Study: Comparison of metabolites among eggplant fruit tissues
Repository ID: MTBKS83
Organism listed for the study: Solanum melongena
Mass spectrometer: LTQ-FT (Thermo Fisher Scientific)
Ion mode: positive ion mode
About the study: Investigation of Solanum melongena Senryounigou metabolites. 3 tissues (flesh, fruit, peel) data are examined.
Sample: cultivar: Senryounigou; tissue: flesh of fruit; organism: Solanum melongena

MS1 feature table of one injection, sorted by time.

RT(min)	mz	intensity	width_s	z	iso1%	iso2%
35.25	595.288	7.0e3	13	-	-	-
35.25	612.314	3.1e3	13	-	-	-
35.34	235.180	1.4e4	47	1	19	-
35.38	485.288	6.9e3	33	1	22	-
35.47	235.180	1.5e4	41	1	18	-
35.74	476.278	1.0e4	14	1	25	-
35.97	696.417	2.0e4	14	1	34	-
35.97	679.391	1.6e4	14	1	56	-
35.97	661.380	6.4e3	11	-	-	-
36.20	380.032	9.0e3	215	-	-	-
36.20	379.038	3.1e3	162	-	-	-
36.33	235.180	1.5e4	16	-	-	-
36.60	235.180	1.5e4	27	-	-	-
36.65	540.612	4.0e3	24	-	-	-
36.73	762.529	3.1e3	216	-	-	-
36.91	235.180	1.5e4	29	-	-	-
36.91	679.333	3.1e3	64	1	62	-
37.26	235.180	1.5e4	48	-	-	-
37.26	518.292	3.0e3	18	-	-	-
37.29	518.334	1.9e4	13	1	33	34
37.29	518.298	9.5e3	13	1	30	-
37.29	259.158	7.6e3	13	2	23	-
37.33	518.324	1.9e5	16	1	25	3
37.33	259.160	9.5e3	16	2	19	-
37.33	1035.641	9.3e3	11	1	58	-
37.33	519.310	5.8e3	13	-	-	-
37.33	1224.782	4.4e3	16	1	71	-
37.33	259.163	4.3e3	13	2	42	-
37.55	332.280	6.1e3	26	1	36	-
37.59	239.143	1.5e4	9	2	30	-
37.59	379.038	3.5e3	144	-	-	-
37.63	478.300	2.4e4	13	1	46	31
37.63	478.256	5.7e3	13	1	15	17
37.63	478.332	4.4e3	13	1	30	-
37.63	478.244	4.0e3	13	-	-	-
37.63	955.490	3.7e3	10	-	-	-
37.63	239.137	3.3e3	20	2	47	-
37.63	1222.789	3.2e3	15	-	-	-
37.63	239.645	3.0e3	15	-	-	-
37.66	478.292	3.0e5	13	1	29	3
